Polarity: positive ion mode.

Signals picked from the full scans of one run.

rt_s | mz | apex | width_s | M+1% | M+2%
1032 | 703.688 | 3.4e1 | 5 | - | -
1032 | 685.202 | 2.4e1 | 5 | - | -
1032 | 587.531 | 4.1e1 | 10 | - | -
1032 | 575.526 | 3.6e1 | 5 | - | -
1032 | 510.500 | 3.5e1 | 5 | - | -
1032 | 656.606 | 3.4e1 | 8 | - | -
1032 | 571.482 | 2.9e1 | 4 | - | -
1032 | 693.682 | 2.8e1 | 5 | - | -
1032 | 657.622 | 2.4e1 | 4 | - | -
1032 | 505.457 | 1.9e1 | 4 | - | -
1032 | 393.311 | 1.9e1 | 5 | - | -
1032 | 105.957 | 1.5e1 | 16 | - | -
1032 | 490.438 | 1.4e1 | 4 | - | -
1033 | 607.594 | 5.8e1 | 6 | - | -
1033 | 603.555 | 5.6e1 | 4 | - | -
1033 | 581.577 | 5.0e1 | 5 | - | -
1033 | 684.217 | 4.2e1 | 5 | - | -
1033 | 659.625 | 4.1e1 | 5 | - | -
1033 | 540.560 | 3.7e1 | 3 | - | -
1033 | 585.526 | 3.5e1 | 5 | - | -
1033 | 698.221 | 3.3e1 | 5 | - | -
1033 | 714.675 | 3.1e1 | 8 | - | -
1033 | 710.698 | 2.9e1 | 5 | - | -
1033 | 136.023 | 2.2e1 | 10 | - | -
1033 | 355.290 | 1.7e1 | 10 | - | -
1033 | 616.573 | 5.9e1 | 4 | - | -
1033 | 553.548 | 4.8e1 | 11 | - | -
1033 | 652.670 | 4.7e1 | 5 | - | -
1033 | 551.531 | 4.4e1 | 6 | - | -
1034 | 631.595 | 3.8e1 | 5 | - | -
1034 | 573.506 | 3.1e1 | 7 | - | -
1034 | 558.497 | 2.7e1 | 4 | - | -
1034 | 751.749 | 1.3e1 | 4 | - | -
1034 | 605.576 | 5.3e1 | 3 | - | -
1034 | 672.641 | 4.5e1 | 13 | - | -
1034 | 718.717 | 3.4e1 | 8 | - | -
1034 | 158.966 | 2.4e1 | 15 | - | -
1034 | 464.402 | 2.3e1 | 5 | - | -
1035 | 590.567 | 6.7e1 | 20 | - | -
1035 | 619.597 | 6.1e1 | 12 | - | -
1035 | 579.561 | 5.4e1 | 7 | - | -
1035 | 615.556 | 5.3e1 | 6 | - | -
1035 | 478.449 | 1.7e1 | 6 | - | -
1035 | 583.480 | 1.5e1 | 4 | - | -
1035 | 721.765 | 1.2e1 | 5 | - | -
1035 | 602.563 | 5.7e1 | 15 | - | -
1035 | 688.660 | 5.2e1 | 7 | - | -
1035 | 609.610 | 5.1e1 | 6 | - | -
1035 | 524.513 | 5.0e1 | 5 | - | -
1035 | 601.537 | 4.4e1 | 15 | - | -
1035 | 686.654 | 4.4e1 | 15 | - | -
1035 | 665.657 | 4.1e1 | 7 | - | -
1035 | 597.627 | 3.1e1 | 5 | - | -
1035 | 487.373 | 2.9e1 | 11 | - | -
1035 | 782.723 | 1.3e1 | 4 | - | -
1036 | 690.688 | 6.3e1 | 8 | - | -
1036 | 660.638 | 6.0e1 | 10 | - | -
1036 | 595.597 | 5.5e1 | 14 | - | -
1036 | 674.653 | 4.9e1 | 5 | - | -
1036 | 591.560 | 4.6e1 | 3 | - | -
1036 | 668.638 | 4.4e1 | 7 | - | -
1036 | 146.983 | 4.3e1 | 19 | - | -
1036 | 557.486 | 3.0e1 | 10 | - | -
1036 | 555.572 | 3.0e1 | 4 | - | -
1036 | 533.482 | 2.9e1 | 3 | - | -
1036 | 626.571 | 2.7e1 | 4 | - | -
1036 | 391.302 | 2.2e1 | 5 | - | -
1036 | 466.438 | 1.7e1 | 3 | - | -
1036 | 490.440 | 1.6e1 | 5 | - | -
1036 | 534.509 | 4.8e1 | 9 | - | -
1036 | 537.509 | 4.0e1 | 5 | - | -
1036 | 553.560 | 3.8e1 | 8 | - | -
1036 | 539.541 | 3.5e1 | 8 | - | -
1036 | 521.476 | 3.4e1 | 5 | - | -
1036 | 555.478 | 2.5e1 | 4 | - | -
1036 | 541.450 | 1.8e1 | 5 | - | -
1037 | 635.632 | 5.1e1 | 4 | - | -
1037 | 628.580 | 4.4e1 | 6 | - | -
1037 | 649.640 | 4.2e1 | 11 | - | -
1037 | 627.558 | 3.5e1 | 16 | - | -
1037 | 103.960 | 2.9e1 | 10 | - | -
1037 | 441.316 | 2.5e1 | 5 | - | -
1037 | 541.555 | 2.1e1 | 5 | - | -
1037 | 758.737 | 1.9e1 | 3 | - | -
1037 | 610.616 | 6.4e1 | 10 | - | -
1037 | 588.544 | 5.1e1 | 10 | - | -
1037 | 633.610 | 4.8e1 | 6 | - | -
1037 | 581.589 | 4.8e1 | 5 | - | -
1037 | 603.568 | 4.6e1 | 8 | - | -
1037 | 688.670 | 4.4e1 | 3 | - | -
1037 | 704.692 | 4.3e1 | 4 | - | -
1037 | 567.556 | 3.8e1 | 10 | - | -
1037 | 570.481 | 3.2e1 | 4 | - | -
1037 | 756.744 | 1.6e1 | 4 | - | -
1038 | 577.548 | 4.4e1 | 5 | - | -
1038 | 599.529 | 4.0e1 | 5 | - | -
1038 | 563.527 | 3.7e1 | 5 | - | -
1038 | 534.496 | 3.7e1 | 6 | - | -
1038 | 520.484 | 3.4e1 | 8 | - | -
1038 | 572.529 | 3.1e1 | 7 | - | -
1038 | 597.517 | 2.3e1 | 3 | - | -
1038 | 124.091 | 1.4e1 | 8 | - | -
1038 | 630.596 | 5.8e1 | 18 | - | -
1038 | 621.615 | 5.7e1 | 12 | - | -
1038 | 532.484 | 3.2e1 | 12 | - | -
1038 | 542.561 | 2.2e1 | 3 | - | -
1038 | 764.567 | 1.7e1 | 7 | - | -
1039 | 664.666 | 5.4e1 | 2 | - | -
1039 | 607.604 | 5.4e1 | 5 | - | -
1039 | 684.649 | 3.3e1 | 6 | - | -
1039 | 217.110 | 2.8e1 | 8 | - | -
1039 | 724.664 | 2.5e1 | 6 | - | -
1039 | 509.489 | 2.4e1 | 3 | - | -
1039 | 493.454 | 1.9e1 | 10 | - | -
1039 | 631.597 | 4.6e1 | 5 | - | -
1039 | 621.435 | 2.6e1 | 5 | - | -
1039 | 543.465 | 2.5e1 | 14 | - | -
1039 | 541.444 | 1.2e1 | 4 | - | -
1040 | 702.695 | 4.3e1 | 6 | - | -
1040 | 546.514 | 3.8e1 | 3 | - | -
1040 | 640.580 | 2.9e1 | 3 | - | -
1040 | 498.510 | 2.4e1 | 5 | - | -
1040 | 477.418 | 1.9e1 | 4 | - | -
1040 | 501.408 | 1.4e1 | 7 | - | -
1040 | 124.086 | 1.2e1 | 4 | - | -
1040 | 646.620 | 6.4e1 | 14 | - | -
1040 | 526.536 | 4.1e1 | 5 | - | -
1040 | 642.600 | 3.7e1 | 5 | - | -
1040 | 684.640 | 3.0e1 | 3 | - | -
1040 | 413.272 | 2.2e1 | 5 | - | -
1040 | 215.130 | 1.5e1 | 3 | - | -
1041 | 630.587 | 5.4e1 | 6 | - | -
1041 | 535.507 | 2.9e1 | 5 | - | -
1041 | 136.026 | 2.6e1 | 8 | - | -
1041 | 557.481 | 2.5e1 | 5 | - | -
1041 | 639.548 | 1.9e1 | 5 | - | -
1041 | 516.443 | 1.6e1 | 3 | - | -
1041 | 582.594 | 6.5e1 | 12 | - | -
1041 | 605.571 | 6.1e1 | 4 | - | -
1041 | 617.580 | 4.9e1 | 24 | - | -
1041 | 591.566 | 4.8e1 | 8 | - | -
1041 | 547.501 | 3.8e1 | 7 | - | -
1041 | 679.676 | 3.6e1 | 5 | - | -
1041 | 518.474 | 1.8e1 | 7 | - | -
1042 | 619.593 | 5.4e1 | 5 | - | -
1042 | 182.195 | 3.7e1 | 11 | - | -
1042 | 677.677 | 2.6e1 | 5 | - | -
1042 | 492.456 | 2.0e1 | 4 | - | -
1042 | 576.549 | 6.8e1 | 8 | - | -
1042 | 644.603 | 5.8e1 | 5 | - | -
1042 | 635.637 | 5.2e1 | 10 | - | -
1042 | 540.549 | 5.0e1 | 13 | - | -
1042 | 603.558 | 4.8e1 | 6 | - | -
1042 | 613.545 | 3.5e1 | 11 | - | -
1042 | 518.465 | 2.5e1 | 7 | - | -
1042 | 515.426 | 1.5e1 | 5 | - | -
1043 | 548.521 | 4.7e1 | 5 | - | -
1043 | 672.639 | 4.6e1 | 6 | - | -
1043 | 560.512 | 4.3e1 | 4 | - | -
1043 | 559.487 | 3.2e1 | 4 | - | -
1043 | 712.680 | 3.0e1 | 6 | - | -
1043 | 671.632 | 2.3e1 | 5 | - | -
1043 | 399.307 | 2.0e1 | 4 | - | -
1043 | 550.538 | 5.9e1 | 12 | - | -
1043 | 660.642 | 5.4e1 | 3 | - | -
1043 | 688.661 | 4.7e1 | 4 | - | -
1043 | 647.621 | 4.1e1 | 8 | - | -
1043 | 519.471 | 2.5e1 | 5 | - | -
1043 | 505.451 | 2.3e1 | 8 | - | -
1043 | 597.512 | 2.0e1 | 3 | - | -
1043 | 738.705 | 2.0e1 | 4 | - | -
1044 | 352.368 | 5.4e1 | 4 | - | -
1044 | 642.589 | 3.8e1 | 7 | - | -
1044 | 522.505 | 3.8e1 | 9 | - | -
1044 | 704.681 | 3.7e1 | 6 | - | -
1044 | 561.514 | 3.6e1 | 12 | - | -
1044 | 339.356 | 3.2e1 | 11 | - | -
1044 | 538.533 | 4.9e1 | 4 | - | -
1044 | 668.629 | 4.4e1 | 5 | - | -
1044 | 615.558 | 4.4e1 | 12 | - | -
1044 | 524.522 | 4.1e1 | 3 | - | -
1044 | 645.611 | 3.9e1 | 7 | - | -
1044 | 508.489 | 2.7e1 | 5 | - | -
1044 | 541.547 | 2.6e1 | 5 | - | -
1044 | 598.625 | 2.5e1 | 3 | - | -
1044 | 707.716 | 2.0e1 | 5 | - | -
1044 | 484.481 | 1.8e1 | 6 | - | -
1044 | 770.717 | 1.4e1 | 5 | - | -
1045 | 678.686 | 5.9e1 | 10 | - | -
1045 | 565.553 | 5.0e1 | 7 | - | -
1045 | 510.509 | 3.3e1 | 4 | - | -
1045 | 655.589 | 3.2e1 | 3 | - | -
1045 | 506.478 | 2.5e1 | 4 | - | -
1045 | 103.957 | 2.1e1 | 3 | - | -
1045 | 764.548 | 1.5e1 | 4 | - | -
1045 | 633.617 | 4.4e1 | 6 | - | -
1045 | 628.580 | 4.2e1 | 5 | - | -
1045 | 688.681 | 4.1e1 | 7 | - | -
1045 | 663.664 | 3.4e1 | 9 | - | -
1045 | 654.608 | 3.3e1 | 5 | - | -
1045 | 673.632 | 2.9e1 | 3 | - | -
1046 | 676.672 | 5.0e1 | 10 | - | -
1046 | 521.491 | 3.0e1 | 7 | - | -
1046 | 710.682 | 2.6e1 | 4 | - | -
1046 | 215.133 | 2.4e1 | 4 | - | -
1046 | 532.496 | 2.4e1 | 6 | - | -
1046 | 544.482 | 2.0e1 | 3 | - | -
1046 | 493.463 | 1.8e1 | 6 | - | -
1046 | 497.487 | 1.7e1 | 4 | - | -
1046 | 741.704 | 1.3e1 | 4 | - | -
1046 | 630.589 | 5.9e1 | 9 | - | -
1046 | 605.582 | 5.6e1 | 7 | - | -
1046 | 581.580 | 4.5e1 | 10 | - | -
1046 | 629.570 | 3.4e1 | 6 | - | -
1046 | 557.490 | 2.7e1 | 4 | - | -
1046 | 158.971 | 2.5e1 | 8 | - | -
1046 | 129.992 | 2.2e1 | 16 | - | -
1046 | 480.457 | 1.8e1 | 8 | - | -
1046 | 473.375 | 1.3e1 | 2 | - | -
1047 | 619.599 | 5.0e1 | 4 | - | -
1047 | 548.514 | 4.4e1 | 6 | - | -
1047 | 600.549 | 4.1e1 | 11 | - | -
1047 | 573.516 | 3.9e1 | 7 | - | -
1047 | 684.630 | 3.4e1 | 7 | - | -
1047 | 583.609 | 2.7e1 | 5 | - | -
1047 | 584.619 | 1.8e1 | 4 | - | -
1047 | 604.591 | 6.7e1 | 3 | - | -
1047 | 588.552 | 5.0e1 | 11 | - | -
1047 | 545.482 | 3.2e1 | 11 | - | -
1047 | 497.475 | 1.9e1 | 5 | - | -
1048 | 607.597 | 6.6e1 | 12 | - | -
1048 | 146.983 | 4.3e1 | 5 | - | -
1048 | 539.539 | 3.4e1 | 9 | - | -
1048 | 547.497 | 3.3e1 | 3 | - | -
1048 | 533.482 | 2.8e1 | 12 | - | -
1048 | 480.449 | 1.9e1 | 5 | - | -
1048 | 742.732 | 1.4e1 | 4 | - | -
1048 | 538.544 | 5.5e1 | 6 | - | -
1048 | 579.571 | 5.0e1 | 4 | - | -
1048 | 700.667 | 4.4e1 | 12 | - | -
1048 | 534.499 | 3.3e1 | 6 | - | -
1048 | 506.472 | 2.6e1 | 3 | - | -
1048 | 486.500 | 1.3e1 | 7 | - | -
1049 | 632.609 | 6.8e1 | 13 | - | -
1049 | 589.549 | 4.7e1 | 5 | - | -
1049 | 526.535 | 4.6e1 | 9 | - | -
1049 | 563.538 | 4.2e1 | 3 | - | -
1049 | 226.959 | 3.6e1 | 4 | - | -
1049 | 443.343 | 2.2e1 | 4 | - | -
1049 | 102.091 | 2.1e1 | 3 | - | -
1049 | 552.547 | 6.0e1 | 5 | - | -
1049 | 551.541 | 4.1e1 | 5 | - | -
1049 | 661.640 | 3.8e1 | 8 | - | -
1049 | 716.700 | 3.3e1 | 4 | - | -
1049 | 653.666 | 2.8e1 | 3 | - | -
1049 | 485.395 | 1.5e1 | 4 | - | -
1050 | 590.566 | 6.5e1 | 15 | - | -
1050 | 602.563 | 5.5e1 | 10 | - | -
1050 | 577.541 | 4.9e1 | 4 | - | -
1050 | 524.516 | 4.7e1 | 4 | - | -
1050 | 536.513 | 4.5e1 | 5 | - | -
1050 | 576.534 | 4.5e1 | 3 | - | -
1050 | 587.522 | 3.9e1 | 6 | - | -
1050 | 535.505 | 3.5e1 | 7 | - | -
1050 | 600.541 | 3.0e1 | 4 | - | -
1050 | 525.526 | 2.5e1 | 8 | - | -
1050 | 690.670 | 5.3e1 | 4 | - | -
1050 | 591.555 | 5.3e1 | 8 | - | -
1050 | 539.528 | 3.8e1 | 6 | - | -
1050 | 182.191 | 3.6e1 | 8 | - | -
1050 | 494.475 | 2.7e1 | 11 | - | -
1050 | 158.965 | 2.4e1 | 5 | - | -
1050 | 528.551 | 2.3e1 | 6 | - | -
1050 | 479.446 | 1.7e1 | 4 | - | -
1050 | 478.426 | 1.3e1 | 5 | - | -
1051 | 616.587 | 5.1e1 | 4 | - | -
1051 | 547.493 | 3.5e1 | 2 | - | -
1051 | 643.598 | 3.4e1 | 6 | - | -
1051 | 596.615 | 6.4e1 | 4 | - | -
1051 | 682.635 | 4.1e1 | 6 | - | -
1051 | 553.550 | 3.5e1 | 6 | - | -
1051 | 611.642 | 2.5e1 | 6 | - | -
1051 | 669.642 | 2.3e1 | 6 | - | -
1051 | 503.430 | 2.3e1 | 6 | - | -
1051 | 543.451 | 1.9e1 | 6 | - | -
1052 | 610.627 | 6.0e1 | 12 | - | -
1052 | 678.676 | 5.4e1 | 7 | - | -
1052 | 605.572 | 5.3e1 | 4 | - | -
1052 | 657.616 | 4.1e1 | 4 | - | -
1052 | 670.622 | 4.0e1 | 7 | - | -
1052 | 573.524 | 3.9e1 | 6 | - | -
1052 | 675.665 | 3.3e1 | 7 | - | -
1052 | 541.441 | 1.7e1 | 5 | - | -
1052 | 513.410 | 1.7e1 | 6 | - | -
1052 | 646.633 | 5.7e1 | 8 | - | -
1052 | 574.535 | 3.9e1 | 4 | - | -
1052 | 507.466 | 3.0e1 | 4 | - | -
1052 | 679.691 | 3.0e1 | 3 | - | -
1052 | 541.545 | 2.2e1 | 3 | - | -
1052 | 102.093 | 2.1e1 | 11 | - | -
1052 | 136.028 | 1.9e1 | 9 | - | -
1052 | 747.738 | 1.6e1 | 4 | - | -
1053 | 522.506 | 4.5e1 | 3 | - | -
1053 | 659.625 | 4.4e1 | 5 | - | -
1053 | 438.389 | 1.7e1 | 3 | - | -
1053 | 182.194 | 4.9e1 | 4 | - | -
1053 | 536.525 | 4.6e1 | 8 | - | -
1053 | 585.517 | 3.9e1 | 3 | - | -
1053 | 561.516 | 3.2e1 | 5 | - | -
1053 | 570.485 | 2.9e1 | 3 | - | -
1053 | 569.587 | 2.8e1 | 5 | - | -
1053 | 740.702 | 2.5e1 | 4 | - | -
1053 | 555.568 | 2.5e1 | 3 | - | -
1053 | 733.724 | 2.0e1 | 3 | - | -
1053 | 466.432 | 1.7e1 | 8 | - | -
1054 | 806.779 | 1.3e1 | 5 | - | -
1054 | 147.931 | 1.3e1 | 5 | - | -
1054 | 631.594 | 4.4e1 | 9 | - | -
1054 | 521.483 | 1.8e1 | 3 | - | -
1055 | 128.146 | 5.5e1 | 3 | - | -
1055 | 512.519 | 3.0e1 | 6 | - | -
1055 | 167.161 | 2.2e1 | 3 | - | -
1055 | 491.439 | 2.1e1 | 7 | - | -
1055 | 103.133 | 1.4e1 | 4 | - | -
1055 | 805.749 | 1.3e1 | 4 | - | -
1055 | 413.272 | 3.0e1 | 7 | - | -
1055 | 492.455 | 1.7e1 | 9 | - | -
1056 | 658.627 | 5.7e1 | 4 | - | -
1056 | 546.506 | 3.0e1 | 3 | - | -
1056 | 586.524 | 2.9e1 | 3 | - | -
1056 | 217.110 | 2.5e1 | 10 | - | -
1056 | 774.782 | 1.8e1 | 4 | - | -
1056 | 637.638 | 4.8e1 | 4 | - | -
1056 | 691.671 | 3.1e1 | 6 | - | -
1056 | 468.458 | 1.8e1 | 4 | - | -
1057 | 326.887 | 2.3e1 | 2 | - | -
1057 | 758.734 | 2.1e1 | 7 | - | -
1057 | 129.990 | 3.2e1 | 12 | - | -
1057 | 469.931 | 2.7e1 | 8 | - | -
1057 | 597.624 | 2.6e1 | 8 | - | -
1057 | 503.432 | 1.5e1 | 4 | - | -
1058 | 613.575 | 3.9e1 | 4 | - | -
1058 | 585.522 | 3.4e1 | 4 | - | -
1058 | 518.467 | 2.9e1 | 8 | - | -
1058 | 141.140 | 2.3e1 | 3 | - | -
1058 | 596.605 | 6.7e1 | 5 | - | -
1058 | 430.921 | 6.7e1 | 5 | - | -
1058 | 602.566 | 4.7e1 | 3 | - | -
1058 | 686.653 | 4.1e1 | 15 | - | -
1058 | 698.651 | 3.8e1 | 7 | - | -
1058 | 531.451 | 3.3e1 | 4 | - | -
1058 | 519.465 | 2.9e1 | 5 | - | -
1058 | 712.671 | 2.7e1 | 6 | - | -
1058 | 504.456 | 1.5e1 | 5 | - | -
1059 | 158.970 | 6.7e1 | 7 | - | -
1059 | 552.548 | 6.6e1 | 12 | - | -
1059 | 658.615 | 6.1e1 | 7 | - | -
1059 | 630.587 | 5.9e1 | 3 | - | -
1059 | 609.619 | 4.8e1 | 8 | - | -
1059 | 524.518 | 4.2e1 | 8 | - | -
1059 | 362.937 | 4.2e1 | 9 | - | -
1059 | 522.511 | 3.4e1 | 5 | - | -
1059 | 571.490 | 3.3e1 | 4 | - | -
1059 | 568.582 | 6.8e1 | 5 | - | -
1059 | 650.655 | 6.6e1 | 6 | - | -
1059 | 607.595 | 6.3e1 | 7 | - | -
1059 | 674.655 | 5.7e1 | 11 | - | -
1059 | 665.671 | 4.2e1 | 6 | - | -
1059 | 508.481 | 3.1e1 | 11 | - | -
1059 | 546.497 | 3.1e1 | 4 | - | -
1059 | 634.882 | 2.7e1 | 7 | - | -
1059 | 639.549 | 2.2e1 | 4 | - | -
1059 | 530.477 | 1.9e1 | 3 | - | -
1060 | 630.597 | 6.0e1 | 9 | - | -
1060 | 642.602 | 5.0e1 | 12 | - | -
1060 | 690.691 | 4.7e1 | 6 | - | -
1060 | 673.637 | 4.6e1 | 7 | - | -
1060 | 581.579 | 4.6e1 | 11 | - | -
1060 | 599.532 | 4.5e1 | 5 | - | -
1060 | 554.577 | 4.5e1 | 5 | - | -
1060 | 573.515 | 3.5e1 | 3 | - | -
1060 | 523.502 | 3.1e1 | 14 | - | -
1060 | 624.636 | 6.8e1 | 5 | - | -
1060 | 587.532 | 5.0e1 | 4 | - | -
1060 | 562.538 | 4.8e1 | 5 | - | -
1060 | 535.500 | 4.2e1 | 7 | - | -
1060 | 522.503 | 4.2e1 | 10 | - | -
1060 | 533.483 | 3.3e1 | 4 | - | -
1060 | 509.478 | 2.3e1 | 4 | - | -
1060 | 555.464 | 2.1e1 | 4 | - | -
1060 | 711.647 | 1.9e1 | 4 | - | -
1060 | 767.725 | 1.7e1 | 6 | - | -
1060 | 500.508 | 1.4e1 | 6 | - | -
1061 | 660.648 | 5.9e1 | 7 | - | -
1061 | 534.503 | 4.1e1 | 6 | - | -
1061 | 627.562 | 3.7e1 | 5 | - | -
1061 | 684.642 | 3.5e1 | 3 | - | -
1061 | 671.635 | 3.0e1 | 4 | - | -
1061 | 505.445 | 2.6e1 | 5 | - | -
1061 | 541.479 | 1.9e1 | 4 | - | -
